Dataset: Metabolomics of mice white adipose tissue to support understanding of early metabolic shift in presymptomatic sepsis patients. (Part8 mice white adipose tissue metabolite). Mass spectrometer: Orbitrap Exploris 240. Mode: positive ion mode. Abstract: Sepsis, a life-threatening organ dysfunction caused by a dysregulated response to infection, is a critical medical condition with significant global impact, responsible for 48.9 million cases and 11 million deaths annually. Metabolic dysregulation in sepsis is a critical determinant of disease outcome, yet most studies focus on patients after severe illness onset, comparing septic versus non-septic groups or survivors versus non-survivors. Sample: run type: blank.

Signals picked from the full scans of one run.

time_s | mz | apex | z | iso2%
639 | 287.149 | 8.2e4 | - | -
639 | 210.110 | 7.7e4 | - | -
639 | 135.117 | 7.5e4 | - | -
639 | 136.990 | 6.8e4 | - | -
639 | 154.123 | 6.4e4 | - | -
639 | 242.248 | 6.2e4 | - | -
639 | 115.039 | 1.4e5 | - | -
639 | 341.209 | 1.3e5 | - | -
639 | 361.306 | 1.1e5 | - | -
639 | 137.096 | 9.0e4 | - | -
639 | 363.310 | 6.7e4 | - | -
639 | 127.075 | 6.7e4 | - | -
639 | 88.039 | 6.5e4 | - | -
641 | 424.363 | 3.6e5 | - | -
641 | 749.462 | 1.3e5 | 2 | -
641 | 483.377 | 9.8e4 | - | -
641 | 427.378 | 1.1e5 | - | -
641 | 564.359 | 8.0e4 | - | -
641 | 111.080 | 7.7e4 | - | -
641 | 313.178 | 7.1e4 | - | -
641 | 579.362 | 7.0e4 | - | -
641 | 313.310 | 6.4e4 | - | -
642 | 727.450 | 1.9e5 | 2 | -
642 | 600.698 | 8.7e4 | - | -
642 | 336.311 | 8.5e4 | - | -
642 | 225.185 | 8.3e4 | - | -
642 | 89.964 | 6.6e4 | - | -
643 | 457.350 | 1.7e5 | - | -
643 | 701.410 | 1.0e5 | - | -
643 | 318.264 | 8.9e4 | - | -
643 | 255.158 | 8.8e4 | - | -
643 | 243.195 | 7.9e4 | - | -
643 | 507.793 | 7.0e4 | - | -
643 | 760.463 | 7.0e4 | - | -
643 | 804.489 | 6.0e4 | - | -
643 | 688.521 | 3.0e5 | - | -
643 | 261.221 | 1.7e5 | - | -
643 | 559.289 | 1.4e5 | - | -
643 | 733.550 | 8.7e4 | - | -
643 | 113.096 | 6.3e4 | - | -
644 | 368.425 | 3.3e5 | - | -
644 | 401.337 | 2.0e5 | - | -
644 | 327.078 | 7.9e4 | - | -
644 | 207.159 | 7.7e4 | - | -
644 | 469.295 | 7.7e4 | - | -
644 | 131.070 | 7.7e4 | - | -
645 | 705.437 | 3.1e5 | 2 | -
645 | 257.247 | 7.7e4 | - | -
645 | 619.527 | 7.5e4 | - | -
645 | 557.349 | 6.5e4 | - | -
645 | 197.117 | 6.3e4 | - | -
646 | 683.424 | 4.1e5 | 2 | -
646 | 645.498 | 1.4e5 | - | -
646 | 369.428 | 1.1e5 | - | -
646 | 269.211 | 9.6e4 | - | -
646 | 89.085 | 8.6e4 | - | -
646 | 103.075 | 7.2e4 | - | -
646 | 330.008 | 5.6e4 | - | -
647 | 601.471 | 1.8e5 | - | -
647 | 135.117 | 6.2e4 | - | -
647 | 565.855 | 9.4e4 | - | -
647 | 285.298 | 7.9e4 | - | -
648 | 136.990 | 6.8e4 | - | -
648 | 517.778 | 6.3e4 | - | -
649 | 193.122 | 8.7e4 | - | -
649 | 491.309 | 8.1e4 | - | -
649 | 144.983 | 7.5e4 | - | -
649 | 354.270 | 7.9e4 | - | -
649 | 319.284 | 7.5e4 | - | -
649 | 716.437 | 7.3e4 | - | -
650 | 513.418 | 1.8e5 | - | -
650 | 139.075 | 7.1e4 | - | -
650 | 481.817 | 6.4e4 | - | -
650 | 337.932 | 6.0e4 | - | -
650 | 172.170 | 5.8e4 | - | -
650 | 576.378 | 4.0e5 | 1 | -
650 | 716.516 | 1.3e5 | - | -
650 | 507.369 | 1.1e5 | - | -
651 | 125.032 | 8.6e4 | - | -
652 | 485.356 | 1.3e5 | - | -
652 | 358.308 | 1.1e5 | - | -
652 | 291.195 | 8.3e4 | - | -
652 | 268.227 | 7.8e4 | - | -
652 | 313.178 | 6.6e4 | - | -
652 | 70.073 | 6.5e4 | - | -
652 | 336.326 | 3.4e5 | 1 | -
652 | 463.342 | 1.6e5 | 2 | -
652 | 488.158 | 1.3e5 | - | -
652 | 75.811 | 7.8e4 | - | -
652 | 631.392 | 7.7e4 | - | -
652 | 518.813 | 6.9e4 | - | -
652 | 343.296 | 5.8e4 | - | -
653 | 380.337 | 1.5e5 | - | -
653 | 144.066 | 9.2e4 | - | -
653 | 363.311 | 8.0e4 | - | -
653 | 746.564 | 6.8e4 | - | -
653 | 244.227 | 6.1e4 | - | -
654 | 672.489 | 1.5e5 | - | -
654 | 532.710 | 7.2e4 | - | -
654 | 114.055 | 6.7e4 | - | -
654 | 103.050 | 5.8e4 | - | -
654 | 441.330 | 2.0e5 | 2 | -
654 | 580.416 | 1.2e5 | - | -
654 | 291.232 | 1.0e5 | - | -
654 | 253.180 | 8.2e4 | - | -
654 | 89.071 | 7.7e4 | - | -
654 | 223.169 | 7.5e4 | - | -
654 | 177.956 | 7.1e4 | - | -
655 | 521.829 | 9.7e4 | - | -
655 | 144.983 | 8.6e4 | - | -
655 | 267.231 | 7.9e4 | - | -
655 | 336.311 | 5.7e4 | - | -
656 | 558.403 | 9.7e4 | - | -
656 | 230.183 | 6.5e4 | - | -
656 | 820.600 | 1.1e5 | - | -
656 | 557.349 | 8.3e4 | - | -
656 | 446.802 | 6.4e4 | - | -
657 | 540.447 | 4.4e5 | 1 | -
657 | 620.404 | 2.8e5 | - | -
657 | 225.185 | 6.2e4 | - | -
658 | 536.390 | 1.2e5 | - | -
658 | 421.340 | 1.1e5 | - | -
658 | 481.817 | 6.1e4 | - | -
658 | 776.573 | 2.1e5 | 1 | -
658 | 584.437 | 2.1e5 | - | -
658 | 397.304 | 1.3e5 | - | -
658 | 148.097 | 7.9e4 | - | -
658 | 127.075 | 7.5e4 | - | -
658 | 113.096 | 7.3e4 | - | -
659 | 469.295 | 1.1e5 | - | -
659 | 468.290 | 1.1e5 | - | -
659 | 199.126 | 8.5e4 | - | -
659 | 193.970 | 8.0e4 | - | -
659 | 88.022 | 7.3e4 | - | -
659 | 136.990 | 6.6e4 | - | -
659 | 174.962 | 6.5e4 | - | -
659 | 237.185 | 6.2e4 | - | -
660 | 732.547 | 2.8e5 | 1 | -
660 | 691.350 | 1.5e5 | - | -
660 | 461.363 | 1.1e5 | - | -
660 | 343.296 | 8.3e4 | - | -
660 | 143.070 | 8.0e4 | - | -
660 | 702.536 | 7.9e4 | - | -
660 | 233.175 | 6.8e4 | - | -
660 | 347.125 | 6.6e4 | - | -
661 | 540.411 | 1.8e5 | - | -
661 | 272.258 | 7.6e4 | - | -
661 | 284.267 | 6.0e4 | - | -
661 | 73.969 | 5.6e4 | - | -
662 | 242.248 | 1.1e5 | - | -
662 | 85.101 | 9.4e4 | - | -
662 | 601.374 | 7.1e4 | - | -
662 | 163.075 | 6.8e4 | - | -
662 | 89.964 | 6.5e4 | - | -
662 | 688.521 | 4.1e5 | 1 | -
662 | 255.232 | 4.0e5 | 1 | -
662 | 584.473 | 2.3e5 | - | -
662 | 237.221 | 2.0e5 | - | -
662 | 139.112 | 8.1e4 | - | -
662 | 249.206 | 7.2e4 | - | -
662 | 207.159 | 7.0e4 | - | -
662 | 67.054 | 6.2e4 | - | -
663 | 485.306 | 4.3e5 | 1 | -
663 | 952.579 | 2.1e5 | 1 | -
663 | 664.426 | 1.5e5 | - | -
663 | 365.303 | 9.2e4 | - | -
663 | 296.899 | 9.0e4 | - | -
663 | 185.154 | 7.8e4 | - | -
663 | 139.075 | 7.5e4 | - | -
663 | 213.160 | 7.4e4 | - | -
663 | 199.133 | 6.8e4 | - | -
663 | 448.337 | 6.2e4 | - | -
664 | 700.264 | 1.3e5 | - | -
664 | 716.515 | 1.0e5 | - | -
664 | 470.350 | 8.2e4 | - | -
664 | 481.890 | 6.4e4 | - | -
664 | 193.144 | 6.1e4 | - | -
664 | 496.384 | 2.1e5 | - | -
664 | 277.180 | 9.2e4 | - | -
664 | 507.793 | 8.1e4 | - | -
664 | 213.185 | 7.6e4 | - | -
664 | 281.912 | 7.3e4 | - | -
664 | 528.768 | 7.3e4 | - | -
664 | 153.127 | 6.2e4 | - | -
665 | 908.552 | 2.7e5 | 1 | -
665 | 429.240 | 1.6e5 | - | -
665 | 463.293 | 1.4e5 | - | -
665 | 127.075 | 7.5e4 | - | -
665 | 608.385 | 7.3e4 | - | -
665 | 196.126 | 6.0e4 | - | -
666 | 71.086 | 2.6e5 | - | -
666 | 452.358 | 1.1e5 | - | -
666 | 422.327 | 1.1e5 | - | -
666 | 167.034 | 1.1e5 | - | -
666 | 628.500 | 9.0e4 | - | -
666 | 246.862 | 8.2e4 | - | -
666 | 135.117 | 7.6e4 | - | -
666 | 491.309 | 7.6e4 | - | -
667 | 661.312 | 3.2e5 | - | -
667 | 708.458 | 1.3e5 | - | -
